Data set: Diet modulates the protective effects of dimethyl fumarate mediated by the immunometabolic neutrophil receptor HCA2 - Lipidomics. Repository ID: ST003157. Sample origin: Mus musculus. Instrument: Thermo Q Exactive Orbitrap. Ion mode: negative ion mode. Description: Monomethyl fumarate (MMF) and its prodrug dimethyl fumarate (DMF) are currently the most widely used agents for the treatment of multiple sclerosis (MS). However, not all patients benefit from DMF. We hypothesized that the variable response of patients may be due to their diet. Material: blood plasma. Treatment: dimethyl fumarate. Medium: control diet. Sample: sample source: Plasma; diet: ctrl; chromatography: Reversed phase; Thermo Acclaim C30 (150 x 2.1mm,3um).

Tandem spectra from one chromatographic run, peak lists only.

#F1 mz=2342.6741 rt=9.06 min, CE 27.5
over 60% at m/z 279.2332.
25 to 60% at m/z 255.2331, 303.2333, 742.5419.
5 to 25% at m/z 280.2344, 480.3111, 743.5419, 766.5405, 767.5435, 1926.9142.

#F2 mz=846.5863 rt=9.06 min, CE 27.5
over 60% at m/z 89.0251.
5 to 25% at m/z 91.9780, 255.2334, 279.2330.

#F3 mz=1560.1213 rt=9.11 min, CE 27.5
over 60% at m/z 279.2332.
25 to 60% at m/z 255.2334, 742.5406.
5 to 25% at m/z 480.3103.

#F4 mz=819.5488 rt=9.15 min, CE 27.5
over 60% at m/z 61.9883, 91.9754.
5 to 25% at m/z 74.0587, 116.8751, 279.2336, 280.2368, 464.2925.

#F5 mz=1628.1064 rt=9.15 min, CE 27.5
over 60% at m/z 112.9871.
25 to 60% at m/z 279.2323.
5 to 25% at m/z 147.9344, 255.2337, 333.7332, 340.0623, 742.5363, 1265.1996.
up to 5% at m/z 139.1302, 160.8170.

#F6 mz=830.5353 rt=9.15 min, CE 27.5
over 60% at m/z 279.2330, 280.2364.
25 to 60% at m/z 281.2444, 282.2521, 283.2432, 327.2335.
5 to 25% at m/z 91.9748, 168.0445, 520.3046, 770.5604.

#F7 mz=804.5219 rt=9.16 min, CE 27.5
over 60% at m/z 279.2330, 280.2364.
25 to 60% at m/z 255.2332, 256.2366, 281.2394.
5 to 25% at m/z 257.2394, 327.2330, 744.5468.
up to 5% at m/z 168.0441, 481.3153.

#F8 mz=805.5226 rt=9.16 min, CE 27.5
over 60% at m/z 279.2329, 280.2364.
25 to 60% at m/z 255.2332, 256.2366, 281.2393.
5 to 25% at m/z 257.2395, 282.2421, 327.2341, 328.2364, 745.5506.

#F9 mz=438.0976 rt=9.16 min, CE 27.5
over 60% at m/z 91.9755.
25 to 60% at m/z 103.9213, 159.2024, 291.8873.
5 to 25% at m/z 64.9495, 347.0779.

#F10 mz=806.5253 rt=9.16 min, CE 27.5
over 60% at m/z 279.2325, 280.2366, 281.2393.
25 to 60% at m/z 255.2334, 256.2372, 257.2392, 282.2428.
5 to 25% at m/z 283.2442, 303.2324, 328.2365.

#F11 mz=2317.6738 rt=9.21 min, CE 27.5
over 60% at m/z 279.2331.
25 to 60% at m/z 255.2334, 742.5400.
5 to 25% at m/z 280.2367, 480.3101, 743.5406.

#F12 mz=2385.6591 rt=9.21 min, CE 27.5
over 60% at m/z 279.2344, 742.5367.
25 to 60% at m/z 185.8379, 255.2342, 286.4230, 599.8332, 2048.4250.

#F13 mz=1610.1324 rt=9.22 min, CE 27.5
over 60% at m/z 279.2329, 303.2320.
25 to 60% at m/z 255.2331, 281.2491.
5 to 25% at m/z 732.6342, 742.5327, 792.5566, 1101.7291, 1350.0199, 1355.7435.

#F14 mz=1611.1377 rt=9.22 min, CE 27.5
over 60% at m/z 279.2335, 303.2313.
25 to 60% at m/z 255.2335, 280.2362, 281.2491.
5 to 25% at m/z 302.1396, 304.2362, 742.5374, 743.5527, 922.8555.

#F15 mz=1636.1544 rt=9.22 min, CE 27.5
over 60% at m/z 279.2328.
25 to 60% at m/z 281.2492, 303.2334, 669.0657, 1514.8483.
5 to 25% at m/z 128.1897, 135.0746, 142.1973, 153.0958.

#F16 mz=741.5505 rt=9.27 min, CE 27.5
over 60% at m/z 288.2919, 289.2955.
25 to 60% at m/z 91.9723, 91.9783, 241.2180, 303.2303.
5 to 25% at m/z 242.2221, 256.2395, 304.2367, 741.5602.

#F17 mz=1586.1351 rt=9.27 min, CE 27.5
over 60% at m/z 279.2330.
5 to 25% at m/z 255.2332, 281.2484, 742.5407, 768.5554.

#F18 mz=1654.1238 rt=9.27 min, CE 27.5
over 60% at m/z 279.2332.
25 to 60% at m/z 138.8065, 252.8990, 295.0538.
5 to 25% at m/z 119.6877, 141.1785, 181.9814, 186.1942, 193.3948, 231.8231.

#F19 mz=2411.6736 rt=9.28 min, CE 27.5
over 60% at m/z 279.2332.
25 to 60% at m/z 401.7049, 429.6009, 742.5414, 998.5919, 1837.9844.
5 to 25% at m/z 233.8853.

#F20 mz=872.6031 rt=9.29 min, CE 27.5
over 60% at m/z 89.0249, 112.9873.
25 to 60% at m/z 91.9745.
5 to 25% at m/z 97.0832, 168.9551, 279.2332.

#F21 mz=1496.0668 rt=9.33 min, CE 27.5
over 60% at m/z 303.2338.
25 to 60% at m/z 408.2657.
5 to 25% at m/z 180.8590.

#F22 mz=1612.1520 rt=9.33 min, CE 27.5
over 60% at m/z 279.2329.
25 to 60% at m/z 281.2487, 768.5560.
5 to 25% at m/z 280.2356, 282.2534, 769.5527.
up to 5% at m/z 506.3258.

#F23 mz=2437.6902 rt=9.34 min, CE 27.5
over 60% at m/z 279.2326, 768.5634, 931.8167.
25 to 60% at m/z 169.3302, 198.8588, 227.1681.

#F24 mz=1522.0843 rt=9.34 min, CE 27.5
over 60% at m/z 303.2336.
5 to 25% at m/z 144.8142, 147.5135, 255.2329, 279.8458, 281.2486, 438.1689, 509.8109, 1189.6917, 1212.3538.

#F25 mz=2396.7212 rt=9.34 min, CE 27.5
over 60% at m/z 279.2327.
25 to 60% at m/z 281.2497, 768.5582.
5 to 25% at m/z 343.8459, 409.8445, 455.9429, 480.6405, 769.5527, 1470.7267, 1822.3540.

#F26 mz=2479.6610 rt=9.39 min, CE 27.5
over 60% at m/z 237.3327, 257.1814, 534.7500, 766.3422, 1289.9766.
25 to 60% at m/z 260.6538.

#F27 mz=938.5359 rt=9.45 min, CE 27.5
over 60% at m/z 112.9872.
5 to 25% at m/z 91.9732, 92.0213, 120.9009, 159.9834, 255.9090, 630.0269, 912.8323.

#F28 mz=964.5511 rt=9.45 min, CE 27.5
over 60% at m/z 112.9873.
25 to 60% at m/z 91.9747.
5 to 25% at m/z 151.1521, 521.7647, 642.3335, 728.9213, 908.7304.

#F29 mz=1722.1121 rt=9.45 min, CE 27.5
over 60% at m/z 388.7960, 455.1679, 490.9899, 672.5738, 1282.8250, 1701.6675.
25 to 60% at m/z 183.0280, 227.1434, 233.2791, 288.5107.

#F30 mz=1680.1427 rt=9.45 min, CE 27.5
over 60% at m/z 219.3937, 239.6339, 365.9960, 752.9169, 758.9623, 781.2160, 1182.9958, 1220.5043, 1403.5481.
25 to 60% at m/z 161.2237.

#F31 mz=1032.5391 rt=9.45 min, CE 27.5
over 60% at m/z 112.9873.
25 to 60% at m/z 91.9734.
5 to 25% at m/z 89.9222, 112.9943, 266.2262, 268.2305.

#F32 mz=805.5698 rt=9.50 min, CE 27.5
over 60% at m/z 91.9736, 279.2321, 280.2369.
25 to 60% at m/z 91.9797, 256.2371, 281.2394, 288.2924.
5 to 25% at m/z 139.0462, 257.2394, 590.6068.

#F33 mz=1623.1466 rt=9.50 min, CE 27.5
over 60% at m/z 112.9866, 574.4615.
25 to 60% at m/z 378.9457, 439.4669, 627.1365, 894.0316, 1136.6254.

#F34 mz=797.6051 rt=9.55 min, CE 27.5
over 60% at m/z 288.2925.
25 to 60% at m/z 241.2176.
5 to 25% at m/z 737.5831.
up to 5% at m/z 466.2935.

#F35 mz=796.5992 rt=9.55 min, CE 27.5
over 60% at m/z 287.2863.
25 to 60% at m/z 241.2177.
5 to 25% at m/z 736.5750.

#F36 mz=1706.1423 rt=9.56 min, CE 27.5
over 60% at m/z 885.5519.
25 to 60% at m/z 283.2650.
5 to 25% at m/z 241.0119, 303.2327, 414.4839, 581.3094, 594.8898, 595.1788, 926.0923, 962.3196.

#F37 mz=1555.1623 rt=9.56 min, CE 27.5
over 60% at m/z 279.2334, 288.2929.
25 to 60% at m/z 241.2190, 737.5929, 742.5329, 1108.7405, 1138.4595.
5 to 25% at m/z 209.3309, 222.1090, 270.8113.

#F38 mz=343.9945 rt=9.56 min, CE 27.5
over 60% at m/z 300.0050.
25 to 60% at m/z 91.9770, 256.0166, 343.9957.
5 to 25% at m/z 61.9024, 229.2754, 339.9539.

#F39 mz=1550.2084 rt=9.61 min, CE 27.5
over 60% at m/z 288.2928.
25 to 60% at m/z 241.2173, 737.5871.
5 to 25% at m/z 204.4231, 223.4787, 273.4764, 346.2056, 466.2935, 762.6767.

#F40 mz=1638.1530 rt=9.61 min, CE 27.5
over 60% at m/z 885.5507.
25 to 60% at m/z 303.2331.
5 to 25% at m/z 223.0012, 241.0124, 283.2641, 419.2579, 581.3097, 886.5516.
up to 5% at m/z 152.9972.

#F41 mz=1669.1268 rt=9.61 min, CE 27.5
over 60% at m/z 885.5507.
25 to 60% at m/z 303.2332.
5 to 25% at m/z 152.9965, 223.0017, 241.0125, 283.2642, 419.2577, 581.3102.

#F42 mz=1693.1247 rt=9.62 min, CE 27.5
over 60% at m/z 885.5521.
25 to 60% at m/z 241.0124, 283.2638.
5 to 25% at m/z 152.9960, 303.2328, 351.3195, 419.2575, 581.3077, 599.3281, 672.5870.

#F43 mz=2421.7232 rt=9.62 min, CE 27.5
over 60% at m/z 885.5539.
25 to 60% at m/z 886.5565.
5 to 25% at m/z 241.0117, 283.2652, 303.2326, 419.2563, 581.3082, 608.5103, 842.0378, 2043.4990.

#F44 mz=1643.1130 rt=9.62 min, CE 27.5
over 60% at m/z 885.5533.
25 to 60% at m/z 283.2649.
5 to 25% at m/z 145.1390, 218.9835, 241.0127, 289.4019, 303.2332, 419.2585, 581.3165.

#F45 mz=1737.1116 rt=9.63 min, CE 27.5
over 60% at m/z 885.5482.
5 to 25% at m/z 241.0132, 283.2645, 303.2331, 325.8546, 390.0323, 419.2574, 420.7018, 503.7744, 650.2423.

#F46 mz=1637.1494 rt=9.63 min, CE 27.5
over 60% at m/z 885.5544.
25 to 60% at m/z 283.2655.
5 to 25% at m/z 241.0125, 303.2329, 305.2492, 360.2804, 419.2540, 426.0904, 430.6651, 1250.0432.

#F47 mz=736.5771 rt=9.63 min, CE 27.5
over 60% at m/z 287.2867.
25 to 60% at m/z 241.2179.
5 to 25% at m/z 66.0044, 91.9746, 131.0245, 195.8660, 473.3015, 582.8328.

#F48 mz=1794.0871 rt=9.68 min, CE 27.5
over 60% at m/z 885.5517.
25 to 60% at m/z 241.0124, 283.2642, 303.2331, 886.5554.
5 to 25% at m/z 152.9969, 223.0026, 419.2588, 581.3123, 599.3265.

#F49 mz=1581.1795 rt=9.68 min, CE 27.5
over 60% at m/z 288.2928, 305.2489.
25 to 60% at m/z 737.5829, 768.5591.
5 to 25% at m/z 241.2169, 255.2322, 274.8045, 279.2324, 417.8673, 1362.7617.

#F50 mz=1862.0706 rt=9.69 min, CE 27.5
over 60% at m/z 885.5537.
25 to 60% at m/z 283.2647, 886.5600.
5 to 25% at m/z 241.0131, 303.2324, 419.2586, 599.3136, 1449.6526, 1621.3652, 1787.3011.

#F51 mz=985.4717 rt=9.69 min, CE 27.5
over 60% at m/z 91.9760.
25 to 60% at m/z 849.1325.
5 to 25% at m/z 291.9390, 423.9035.

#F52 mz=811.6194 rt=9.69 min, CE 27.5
over 60% at m/z 303.2332, 304.2368.
25 to 60% at m/z 91.9766, 288.2924.
5 to 25% at m/z 241.2184, 259.2428, 260.2470, 464.3137, 465.3177, 751.5499.

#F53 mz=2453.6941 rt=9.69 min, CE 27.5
over 60% at m/z 885.5517.
25 to 60% at m/z 283.2657, 303.2356, 522.9803, 526.9470, 578.4608, 626.8087, 886.5675, 1591.1693.
5 to 25% at m/z 497.8625.

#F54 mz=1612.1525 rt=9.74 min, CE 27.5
over 60% at m/z 305.2471.
5 to 25% at m/z 255.2341, 268.2092, 304.7173, 305.2186, 312.9130, 379.0526, 557.1422, 768.5533, 1465.0476.

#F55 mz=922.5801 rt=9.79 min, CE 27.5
over 60% at m/z 112.9871.
25 to 60% at m/z 91.9734.
5 to 25% at m/z 138.0457, 262.7167, 293.1765, 298.3658.

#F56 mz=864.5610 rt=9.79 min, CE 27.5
over 60% at m/z 91.9777, 280.2354, 864.5623.
25 to 60% at m/z 91.9715, 241.0122, 242.0158, 279.2317, 281.2402, 283.2652, 284.2685.

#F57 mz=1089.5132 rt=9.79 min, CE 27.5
over 60% at m/z 885.5482.
25 to 60% at m/z 91.9735, 1082.6312.
5 to 25% at m/z 242.0115, 262.9949, 303.2316, 388.8000, 419.2534, 581.3112, 642.1202.

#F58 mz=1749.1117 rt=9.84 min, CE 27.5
over 60% at m/z 885.5485.
25 to 60% at m/z 241.0111, 279.2314, 283.2644, 303.2325, 803.6101, 861.5500, 862.5510, 1541.7799, 1551.5753.

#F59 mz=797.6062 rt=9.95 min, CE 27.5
over 60% at m/z 288.2925.
25 to 60% at m/z 241.2176.
5 to 25% at m/z 737.5824.
up to 5% at m/z 466.2929.

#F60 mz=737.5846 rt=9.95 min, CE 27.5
over 60% at m/z 288.2927.
25 to 60% at m/z 241.2183.
5 to 25% at m/z 91.9746, 440.3180, 560.0393.
up to 5% at m/z 168.0446, 278.8306, 621.6804.

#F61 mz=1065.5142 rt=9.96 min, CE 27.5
over 60% at m/z 861.5471.
25 to 60% at m/z 91.9733.
5 to 25% at m/z 106.9321, 279.2349, 283.2647, 330.9800, 398.9683, 419.2581, 968.1788, 1047.6156.

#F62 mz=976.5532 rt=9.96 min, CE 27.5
over 60% at m/z 112.9870.
25 to 60% at m/z 91.9762.
5 to 25% at m/z 314.8903, 318.9757, 509.8396, 534.5723, 538.5699, 742.4381, 757.1038.

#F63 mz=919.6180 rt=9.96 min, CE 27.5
over 60% at m/z 112.9871.
25 to 60% at m/z 91.9741.
5 to 25% at m/z 363.6882, 791.6124.

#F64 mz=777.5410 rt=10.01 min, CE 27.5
over 60% at m/z 288.2923.
25 to 60% at m/z 241.2179.
5 to 25% at m/z 91.9757, 709.5515.
up to 5% at m/z 151.1429, 157.1092, 325.8889.

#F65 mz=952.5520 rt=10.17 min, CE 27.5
over 60% at m/z 112.9871.
5 to 25% at m/z 91.9740, 180.9729, 279.2361, 516.0457.
up to 5% at m/z 83.1009, 334.8416, 674.0839.

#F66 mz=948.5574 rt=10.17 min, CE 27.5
over 60% at m/z 112.9872.
25 to 60% at m/z 473.3997.
5 to 25% at m/z 91.9779, 411.2419, 474.4054.

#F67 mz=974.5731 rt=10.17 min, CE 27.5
over 60% at m/z 112.9870.
25 to 60% at m/z 91.9763.
5 to 25% at m/z 124.0004, 127.1075, 612.3131, 869.2612.

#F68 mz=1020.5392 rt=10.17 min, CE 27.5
over 60% at m/z 112.9872.
25 to 60% at m/z 91.9754.
5 to 25% at m/z 76.9953, 84.1136, 167.0121, 184.1941, 196.8905, 317.7350, 431.2160, 526.3574.

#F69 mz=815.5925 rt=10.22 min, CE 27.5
over 60% at m/z 91.9752, 304.2359.
25 to 60% at m/z 201.2016, 293.1890, 303.2321, 305.2407, 450.3249, 746.9511.
5 to 25% at m/z 92.9038, 160.9583.

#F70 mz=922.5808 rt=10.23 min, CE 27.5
over 60% at m/z 112.9871.
5 to 25% at m/z 89.0255, 91.9766, 306.7173, 313.7671, 671.1078, 738.8593, 783.9385.

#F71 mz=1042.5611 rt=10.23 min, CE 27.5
over 60% at m/z 91.9767, 112.9873.
5 to 25% at m/z 127.9028, 318.7869, 380.0203, 393.9017, 425.7316.

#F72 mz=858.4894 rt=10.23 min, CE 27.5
over 60% at m/z 303.2327.
5 to 25% at m/z 91.9758, 128.9723, 164.0278, 245.8861, 269.1944, 622.1593, 722.5158.

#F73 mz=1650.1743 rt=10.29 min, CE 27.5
over 60% at m/z 279.2338, 818.5765.
25 to 60% at m/z 183.8762, 283.2671, 303.2364, 322.9632, 327.2334, 375.0461, 394.9274, 1538.5138.

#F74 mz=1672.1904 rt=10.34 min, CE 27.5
over 60% at m/z 303.2346, 1121.7360.
25 to 60% at m/z 151.8849, 163.3291, 183.0867, 233.9533, 259.9885, 302.9187, 394.9709.

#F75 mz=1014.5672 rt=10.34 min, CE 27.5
over 60% at m/z 112.9872.
5 to 25% at m/z 91.9773.

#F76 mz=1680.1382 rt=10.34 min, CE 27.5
over 60% at m/z 182.7123, 184.5092, 209.6604, 265.1913, 291.2319, 346.4205, 349.6306, 477.0265, 815.2416.
25 to 60% at m/z 153.5273.

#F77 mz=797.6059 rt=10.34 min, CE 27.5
over 60% at m/z 288.2927.
25 to 60% at m/z 91.9747, 241.2179.
5 to 25% at m/z 86.9491, 183.8503, 242.0728, 396.8611, 779.4839.

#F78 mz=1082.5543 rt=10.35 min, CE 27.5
over 60% at m/z 112.9872.
25 to 60% at m/z 91.9780.
5 to 25% at m/z 84.1095, 91.9719, 97.8911, 302.8831, 349.9313, 779.5634.

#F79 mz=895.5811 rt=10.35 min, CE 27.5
over 60% at m/z 91.9738.
25 to 60% at m/z 101.0979.
5 to 25% at m/z 199.1920, 473.4896.

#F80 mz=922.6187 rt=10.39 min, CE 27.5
over 60% at m/z 89.0252.
25 to 60% at m/z 91.9775.
5 to 25% at m/z 91.9714, 112.9871, 136.0156, 190.9814, 207.9008, 342.2828, 450.0284, 617.7164.

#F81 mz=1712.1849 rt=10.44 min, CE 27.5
over 60% at m/z 283.2679, 327.2333.
25 to 60% at m/z 283.2416, 818.5685, 819.5698.
5 to 25% at m/z 284.2694, 328.2368, 508.3431, 610.8378, 1678.6858.

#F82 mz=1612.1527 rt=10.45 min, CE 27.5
over 60% at m/z 255.2333.
25 to 60% at m/z 283.2672, 327.2333.
5 to 25% at m/z 256.2372, 283.2387, 328.2372, 718.5392, 719.5431, 818.5770, 819.5731.

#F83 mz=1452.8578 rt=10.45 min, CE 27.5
over 60% at m/z 306.0836, 1452.8630.
25 to 60% at m/z 158.0472.
5 to 25% at m/z 262.0945, 479.4129, 992.3875, 1051.9384, 1096.5664, 1145.7592, 1184.8435.

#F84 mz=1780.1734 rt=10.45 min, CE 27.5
over 60% at m/z 152.4428, 205.2542, 209.0451, 247.3708, 256.6826, 360.5568.
25 to 60% at m/z 158.4243, 163.7224.

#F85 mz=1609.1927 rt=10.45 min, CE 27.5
over 60% at m/z 715.5767.
5 to 25% at m/z 168.0438, 318.8704, 404.4312, 527.2695, 891.0889, 1287.6738, 1486.6268, 1546.8165.
up to 5% at m/z 186.7362.

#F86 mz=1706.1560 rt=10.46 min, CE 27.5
over 60% at m/z 139.8650, 158.5831, 286.9287, 319.0442, 343.2159, 500.4306, 510.7489, 543.8185, 728.6535, 1506.2223.

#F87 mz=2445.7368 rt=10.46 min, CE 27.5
over 60% at m/z 255.2333, 327.2328.
25 to 60% at m/z 274.3014, 365.2148, 382.0375, 460.2856, 752.2898, 861.4092, 1141.6300, 1864.2305.

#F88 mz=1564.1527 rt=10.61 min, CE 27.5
over 60% at m/z 281.2488.
25 to 60% at m/z 255.2334, 744.5562.
5 to 25% at m/z 480.3097.

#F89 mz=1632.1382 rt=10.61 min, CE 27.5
over 60% at m/z 112.9872.
25 to 60% at m/z 281.2490, 744.5595.
5 to 25% at m/z 183.7535, 191.0968, 255.2335, 480.7334, 613.6986, 822.3867, 1621.6295.

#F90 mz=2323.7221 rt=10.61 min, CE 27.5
over 60% at m/z 281.2488.
25 to 60% at m/z 255.2334, 744.5559.
5 to 25% at m/z 282.2527, 480.3096, 745.5579.

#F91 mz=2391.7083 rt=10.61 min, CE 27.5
over 60% at m/z 281.2486.
25 to 60% at m/z 744.5541.
5 to 25% at m/z 255.2332, 389.2250, 476.8845, 699.4982, 740.6433, 753.4181, 1189.0741, 1699.3190.

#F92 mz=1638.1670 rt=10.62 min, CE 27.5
over 60% at m/z 281.2488.
25 to 60% at m/z 255.2329, 283.2655, 327.2336, 744.5532, 818.5723.
5 to 25% at m/z 480.3156, 485.1784, 565.4548, 1454.9548.

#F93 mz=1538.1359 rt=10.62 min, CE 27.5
over 60% at m/z 255.2329, 281.2493.
25 to 60% at m/z 744.5580.
5 to 25% at m/z 187.7821, 706.5127, 718.5477, 744.4315, 896.6298, 925.2368, 1387.1466.

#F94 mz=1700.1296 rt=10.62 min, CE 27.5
over 60% at m/z 255.2704, 327.5426, 345.4157, 482.5677, 850.6835.
25 to 60% at m/z 176.4345.

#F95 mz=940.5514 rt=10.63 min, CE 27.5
over 60% at m/z 112.9871.
5 to 25% at m/z 91.9769.

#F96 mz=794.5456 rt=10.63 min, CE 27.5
over 60% at m/z 281.2486.
25 to 60% at m/z 255.2333.
5 to 25% at m/z 91.9763, 281.2784, 283.2652, 303.2341, 546.4911, 744.5566.
up to 5% at m/z 281.2178, 350.7614.

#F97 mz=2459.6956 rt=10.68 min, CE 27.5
over 60% at m/z 281.2490, 495.4799, 598.4139, 965.3883, 1408.3269.
25 to 60% at m/z 173.2245, 176.5387, 211.1663, 253.0809, 321.5522.

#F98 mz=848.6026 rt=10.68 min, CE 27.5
over 60% at m/z 89.0250.
25 to 60% at m/z 91.9740.
5 to 25% at m/z 88.0469, 179.7825, 276.7746, 281.2494, 289.9005, 587.3120.

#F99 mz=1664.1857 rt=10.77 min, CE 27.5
over 60% at m/z 303.2332.
25 to 60% at m/z 283.2645.
5 to 25% at m/z 259.2433, 284.2678, 304.2365, 508.3415, 794.5717, 795.5743.

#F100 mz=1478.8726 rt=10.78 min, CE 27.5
over 60% at m/z 306.0833, 1478.8788.
25 to 60% at m/z 1171.7723.
5 to 25% at m/z 113.0260, 158.0473, 203.8425, 213.0967, 642.3380, 644.6031.
